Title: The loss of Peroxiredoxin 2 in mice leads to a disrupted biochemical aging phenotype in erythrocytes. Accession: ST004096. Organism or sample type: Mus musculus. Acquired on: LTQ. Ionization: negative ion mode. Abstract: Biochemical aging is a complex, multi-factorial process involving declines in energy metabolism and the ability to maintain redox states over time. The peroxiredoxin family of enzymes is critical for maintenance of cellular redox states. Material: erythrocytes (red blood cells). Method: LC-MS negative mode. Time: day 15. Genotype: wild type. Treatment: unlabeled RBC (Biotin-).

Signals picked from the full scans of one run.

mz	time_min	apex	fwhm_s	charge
508.6	0.68	1.8e4	3	-
643.7	0.68	1.8e4	5	1
382.0	0.68	1.7e4	5	-
424.6	0.68	1.7e4	2	-
601.5	0.68	1.7e4	2	-
622.5	0.68	1.7e4	5	-
457.9	0.68	1.7e4	4	-
370.5	0.68	1.7e4	1	-
740.5	0.68	1.6e4	3	-
310.6	0.68	1.6e4	2	-
225.0	0.68	1.6e4	4	-
228.8	0.68	1.7e5	3	-
305.1	0.68	1.4e5	2	-
125.1	0.68	8.7e4	3	-
344.6	0.68	7.6e4	3	1
266.8	0.68	7.2e4	4	-
350.7	0.68	6.3e4	3	-
250.8	0.68	6.0e4	3	-
466.5	0.68	5.4e4	2	-
550.3	0.68	4.5e4	2	1
334.6	0.68	4.1e4	3	-
388.6	0.68	4.1e4	2	1
129.1	0.68	3.9e4	4	-
434.6	0.68	3.6e4	4	-
488.4	0.68	3.5e4	2	-
634.2	0.68	3.3e4	2	1
449.8	0.68	3.3e4	2	-
442.6	0.68	3.0e4	1	-
572.6	0.68	2.9e4	2	-
360.5	0.68	2.8e4	5	-
427.7	0.68	2.8e4	3	-
408.7	0.68	2.7e4	3	-
446.2	0.68	2.7e4	3	-
420.4	0.68	2.6e4	2	-
416.9	0.68	2.6e4	3	-
440.5	0.68	2.6e4	2	-
539.6	0.68	2.6e4	3	-
632.5	0.68	2.5e4	4	-
593.5	0.68	2.5e4	2	-
533.6	0.68	2.4e4	3	-
672.2	0.68	2.4e4	3	-
545.6	0.68	2.4e4	4	1
404.6	0.68	2.4e4	2	-
540.4	0.68	2.4e4	3	1
356.6	0.68	2.4e4	4	-
600.4	0.68	2.4e4	2	-
409.7	0.68	2.3e4	3	-
504.6	0.68	2.3e4	4	-
458.4	0.68	2.2e4	3	-
489.9	0.68	2.2e4	3	-
482.5	0.68	2.2e4	2	-
439.7	0.68	2.2e4	1	-
434.0	0.68	2.1e4	4	-
652.2	0.68	2.1e4	2	-
452.6	0.68	2.1e4	4	-
435.6	0.68	2.1e4	2	-
468.5	0.68	2.1e4	3	-
432.2	0.68	2.1e4	4	-
483.4	0.68	2.1e4	3	-
524.5	0.68	2.1e4	3	-
534.4	0.68	2.1e4	2	-
459.6	0.68	2.1e4	4	-
320.7	0.68	2.1e4	3	-
671.3	0.68	2.0e4	3	-
542.6	0.68	2.0e4	3	-
428.7	0.68	2.0e4	5	-
465.7	0.68	1.9e4	3	-
629.8	0.68	1.9e4	3	-
478.0	0.68	1.9e4	5	-
649.3	0.68	1.9e4	2	-
824.2	0.68	1.9e4	4	-
227.0	0.68	1.8e4	2	-
441.7	0.68	1.8e4	1	-
618.3	0.68	1.8e4	4	-
587.4	0.68	1.8e4	3	-
631.6	0.68	1.8e4	3	-
486.5	0.68	1.8e4	2	-
881.5	0.68	1.8e4	3	-
570.5	0.68	1.8e4	5	-
650.4	0.68	1.7e4	2	-
526.5	0.68	1.7e4	3	-
256.4	0.68	1.7e4	5	-
609.3	0.68	1.7e4	4	-
613.4	0.68	1.7e4	4	-
694.3	0.68	1.7e4	5	-
445.6	0.68	1.7e4	5	-
501.7	0.68	1.7e4	2	-
673.5	0.68	1.6e4	4	-
327.1	0.68	1.6e4	6	-
476.5	0.68	1.6e4	2	-
604.2	0.68	1.6e4	2	-
543.5	0.68	1.6e4	5	-
422.6	0.68	1.6e4	2	-
693.2	0.68	1.6e4	2	-
454.7	0.68	1.6e4	6	-
547.6	0.68	1.6e4	5	-
384.6	0.68	1.6e4	3	-
498.3	0.68	1.5e4	2	-
474.6	0.68	1.5e4	4	-
288.9	0.68	1.5e4	4	-
655.1	0.68	1.4e4	4	-
733.7	0.68	1.4e4	3	-
436.5	0.68	1.4e4	3	-
521.5	0.68	1.4e4	5	-
390.6	0.68	1.4e4	3	-
605.0	0.68	1.4e4	4	-
402.6	0.68	1.4e4	3	-
262.9	0.68	1.3e4	5	-
145.0	0.69	5.3e5	5	-
161.0	0.69	3.3e5	5	-
244.8	0.69	2.2e5	4	1
366.7	0.69	8.5e4	2	1
328.6	0.69	8.0e4	3	-
450.5	0.69	5.7e4	2	1
260.8	0.69	5.6e4	5	-
382.7	0.69	3.8e4	2	-
472.6	0.69	3.6e4	3	1
282.7	0.69	3.4e4	3	-
448.8	0.69	3.3e4	2	-
328.0	0.69	3.0e4	6	-
163.1	0.69	3.0e4	6	-
272.7	0.69	2.7e4	2	-
418.1	0.69	2.6e4	3	-
532.5	0.69	2.5e4	3	-
475.8	0.69	2.4e4	4	-
492.7	0.69	2.3e4	4	-
554.7	0.69	2.2e4	4	-
590.3	0.69	2.2e4	5	-
640.3	0.69	2.1e4	3	-
511.6	0.69	2.1e4	4	-
596.0	0.69	2.0e4	3	-
523.7	0.69	2.0e4	3	-
463.6	0.69	2.0e4	3	-
506.9	0.69	1.9e4	5	-
677.2	0.69	1.9e4	3	-
560.3	0.69	1.8e4	4	-
639.2	0.69	1.8e4	3	-
566.3	0.69	1.8e4	3	-
743.1	0.69	1.8e4	3	-
616.3	0.69	1.7e4	2	-
496.8	0.69	1.7e4	3	-
525.5	0.69	1.6e4	3	-
653.4	0.69	1.6e4	3	-
627.9	0.69	1.6e4	6	-
256.9	0.69	1.6e4	2	-
317.5	0.69	1.6e4	2	-
598.5	0.69	1.6e4	3	-
637.1	0.69	1.5e4	2	-
147.1	0.69	1.5e4	4	-
642.0	0.69	1.4e4	4	-
645.3	0.69	1.4e4	4	-
579.7	0.69	1.4e4	4	-
836.0	0.69	1.4e4	3	-
782.6	0.69	1.4e4	3	-
623.7	0.69	1.3e4	3	-
896.4	0.69	1.3e4	4	-
531.4	0.69	1.3e4	4	-
150.4	0.70	4.9e4	5	-
426.0	0.70	4.0e4	2	-
179.1	0.70	2.5e4	4	-
562.7	0.70	2.2e4	4	-
572.0	0.70	2.2e4	3	-
552.7	0.70	2.1e4	3	-
429.7	0.70	2.0e4	4	-
189.1	0.70	1.9e4	4	-
684.8	0.70	1.9e4	4	-
493.6	0.70	1.9e4	3	-
664.4	0.70	1.8e4	3	-
561.5	0.70	1.7e4	4	-
575.4	0.70	1.7e4	3	-
580.7	0.70	1.6e4	3	-
520.8	0.70	1.6e4	5	-
673.9	0.70	1.5e4	4	-
624.6	0.70	1.5e4	3	-
668.4	0.70	1.5e4	2	-
592.5	0.70	1.4e4	3	-
330.7	0.70	1.4e4	5	-
559.6	0.70	1.4e4	3	-
691.9	0.70	1.4e4	4	-
590.7	0.70	1.4e4	3	-
581.2	0.70	1.4e4	3	-
522.8	0.70	1.4e4	3	-
453.7	0.70	4.4e4	4	-
255.3	0.70	2.9e4	9	-
385.7	0.70	2.7e4	3	-
456.8	0.70	2.5e4	4	-
510.6	0.70	2.4e4	4	-
594.7	0.70	2.3e4	4	-
183.2	0.70	2.1e4	3	-
710.4	0.70	2.1e4	2	-
277.2	0.70	2.1e4	11	-
471.9	0.70	2.0e4	4	-
375.9	0.70	1.9e4	3	-
513.7	0.70	1.9e4	6	-
514.9	0.70	1.7e4	3	-
615.8	0.70	1.6e4	4	-
762.7	0.70	1.6e4	3	-
610.4	0.70	1.5e4	3	-
790.0	0.70	1.5e4	3	-
568.5	0.70	1.5e4	5	-
699.6	0.70	1.5e4	4	-
534.7	0.70	1.5e4	3	-
569.6	0.70	1.4e4	4	-
597.5	0.70	1.4e4	4	-
512.6	0.70	1.4e4	6	-
186.1	0.71	1.2e6	3	1
185.2	0.71	2.4e5	3	-
270.0	0.71	1.7e5	4	1
285.9	0.71	1.2e5	3	1
232.1	0.71	1.1e5	3	1
373.0	0.71	9.5e4	3	1
222.1	0.71	7.8e4	3	1
269.2	0.71	5.4e4	4	-
395.1	0.71	5.1e4	3	-
469.7	0.71	4.6e4	3	1
229.9	0.71	3.9e4	3	-
353.8	0.71	3.7e4	3	-
372.1	0.71	3.7e4	3	-
224.1	0.71	3.6e4	3	-
391.7	0.71	3.4e4	3	-
124.1	0.71	3.4e4	5	-
291.9	0.71	3.3e4	3	-
268.0	0.71	3.3e4	3	-
184.3	0.71	3.3e4	3	-
285.0	0.71	3.1e4	4	-
556.6	0.71	3.0e4	4	1
491.7	0.71	2.9e4	4	-
432.9	0.71	2.4e4	5	-
394.1	0.71	2.2e4	3	-
540.8	0.71	2.0e4	2	-
678.8	0.71	2.0e4	3	-
591.6	0.71	1.9e4	3	-
167.1	0.71	1.9e4	3	-
555.8	0.71	1.9e4	5	-
516.8	0.71	1.9e4	4	-
455.7	0.71	1.8e4	4	-
413.9	0.71	1.8e4	3	-
469.0	0.71	1.8e4	3	-
679.7	0.71	1.7e4	3	-
329.8	0.71	1.6e4	5	-
331.8	0.71	1.5e4	3	-
721.5	0.71	1.5e4	3	-
823.2	0.71	1.5e4	4	-
785.8	0.71	1.4e4	3	-
638.0	0.71	1.4e4	4	-
616.8	0.71	1.4e4	2	-
650.1	0.71	1.3e4	3	-
411.0	0.72	6.1e4	3	1
369.8	0.72	5.5e4	3	1
491.3	0.72	3.5e4	3	-
251.9	0.72	3.3e4	3	1
577.3	0.72	2.1e4	2	-
537.5	0.72	2.0e4	3	-
254.2	0.72	2.0e4	3	-
323.8	0.72	1.7e4	5	-
678.1	0.72	1.6e4	4	-
758.9	0.72	1.6e4	3	-
778.8	0.72	1.4e4	3	-
737.5	0.72	1.4e4	4	-
740.9	0.72	1.4e4	3	-
351.6	0.72	1.4e4	5	-
307.9	0.73	5.5e4	3	-
105.1	0.73	2.0e4	5	-
260.2	0.73	1.9e4	5	-
178.2	0.73	1.6e4	3	-
703.9	0.73	1.5e4	4	1
284.3	0.73	1.5e4	3	-
620.8	0.73	1.4e4	3	-
313.9	0.73	1.4e4	2	-
106.5	0.73	3.4e4	4	-
122.2	0.73	2.4e4	17	-
103.2	0.73	1.4e4	14	-
318.5	0.74	7.8e4	18	1
150.9	0.75	3.2e5	2	1
107.0	0.75	1.1e5	132	-
149.1	0.75	1.6e4	13	-
173.2	0.76	3.8e4	4	-
328.1	0.77	4.0e4	3	1
354.3	0.77	2.3e4	2	-
130.2	0.77	2.2e4	3	-
306.1	0.77	5.3e5	3	1
355.1	0.77	4.1e4	3	1
344.0	0.77	3.7e4	3	-
152.9	0.77	2.0e4	2	-
612.8	0.77	1.5e4	2	-
207.9	0.78	2.6e4	3	1
225.9	0.78	1.9e4	2	-
409.1	0.78	1.8e4	2	1
150.3	0.79	2.3e4	6	-
346.1	0.80	5.0e4	2	1
311.9	0.82	1.4e4	3	1
228.0	0.83	1.6e5	3	1
227.3	0.83	1.7e4	4	-
263.8	0.95	4.6e4	2	1
151.1	1.11	3.4e5	3	1
122.4	1.22	2.3e4	3	-
168.1	1.23	7.8e4	2	1
455.0	1.23	5.1e4	2	1
229.8	1.23	1.6e4	2	1
135.1	1.25	2.3e4	2	-
661.8	1.32	2.7e5	2	1
218.1	1.40	5.2e4	2	1
194.8	1.40	4.1e4	2	1
133.2	1.41	7.5e5	2	1
179.0	1.41	1.8e4	2	-
138.1	1.53	4.3e4	2	-
435.0	1.80	5.2e4	2	1
240.1	1.88	1.4e4	2	1
172.1	1.89	5.5e5	2	1
233.8	1.89	2.2e4	2	1
171.3	1.89	4.6e4	2	-
435.0	1.92	2.3e4	2	1
253.9	2.15	6.0e4	2	-
625.7	2.15	3.8e4	3	1
208.2	2.15	1.7e6	2	1
417.0	2.15	2.2e5	2	1
207.5	2.15	2.2e5	1	-
416.3	2.15	5.4e4	2	-
359.1	2.22	2.3e4	3	1
178.1	2.78	1.4e4	2	-
274.9	2.87	1.6e4	2	1
213.1	2.88	2.4e4	3	-
198.1	2.89	2.5e6	2	1
396.8	2.89	1.5e5	2	1
398.8	2.89	8.1e4	2	1
259.1	2.89	4.4e4	2	-
243.8	2.89	3.7e4	2	1
261.7	2.89	2.2e4	2	1
259.7	2.90	7.3e4	2	1
234.0	2.90	1.5e4	2	-
122.9	2.92	1.2e5	219	-
106.5	2.92	2.2e4	5	-
226.1	3.10	1.6e4	2	-
242.0	3.13	4.0e5	2	1
244.0	3.13	3.8e5	2	1
486.7	3.13	3.3e4	2	1
484.6	3.13	1.9e4	3	1
488.7	3.13	1.7e4	2	1
305.7	3.13	1.6e4	2	1
303.6	3.13	1.8e4	2	1
106.5	3.25	2.1e4	12	-
106.5	3.49	1.7e4	6	-
143.1	3.67	2.7e4	3	-
281.2	3.82	1.4e4	2	1
106.5	3.84	1.8e4	13	-
150.1	3.96	1.4e4	2	-
158.3	4.06	3.4e6	2	1
317.6	4.06	2.3e4	78	-
204.1	4.06	2.3e4	2	1
157.5	4.06	6.4e5	3	-
156.5	4.06	4.5e4	3	-
219.9	4.06	1.6e4	3	1
219.2	4.06	1.5e4	3	-
143.2	4.11	6.3e4	2	1
664.2	4.11	1.8e4	2	1
106.4	4.17	2.3e4	15	-
106.4	4.31	2.2e4	11	-
512.2	4.38	8.9e4	2	1
228.9	4.38	2.4e4	10	1
347.9	4.46	4.1e4	2	1
157.2	4.61	8.4e4	2	-
106.4	4.61	2.9e4	12	-
211.2	4.61	1.9e4	3	1
293.1	4.65	2.6e5	2	1
243.2	4.69	3.1e5	2	1
375.0	4.72	2.5e4	2	1
305.1	4.75	3.7e4	2	1
424.8	4.80	3.8e4	2	1
362.9	4.80	2.1e4	2	1
311.1	4.81	2.2e4	2	-
299.3	4.84	1.5e4	2	1
313.1	4.85	4.6e4	2	1
345.5	4.87	1.4e4	2	1
106.4	4.92	4.6e4	5	-
190.3	4.93	6.0e6	2	1
189.6	4.93	1.6e6	2	-
188.5	4.93	1.6e5	2	-
145.0	4.93	5.6e4	125	-
236.1	4.93	3.4e4	2	1
381.2	4.93	2.5e4	2	1
380.2	4.94	1.7e4	2	-
250.8	4.94	1.7e4	3	-
257.2	4.94	1.5e4	2	1
171.3	4.96	5.7e4	2	-
297.2	4.96	2.7e4	2	1
645.0	5.01	1.6e4	2	1
339.2	5.01	1.5e4	2	1
474.7	5.02	5.9e4	2	1
412.8	5.02	3.0e4	2	1
257.2	5.05	1.6e4	2	1
211.2	5.06	1.9e4	2	-
447.2	5.06	1.7e4	2	1
271.2	5.07	5.1e4	2	1
279.3	5.07	2.4e4	2	1
292.0	5.07	2.3e4	2	-
339.2	5.08	5.7e4	2	1
330.7	5.10	2.3e4	2	-
377.7	5.11	2.9e4	2	-
341.2	5.11	2.4e4	2	1
277.1	5.12	2.7e5	2	1
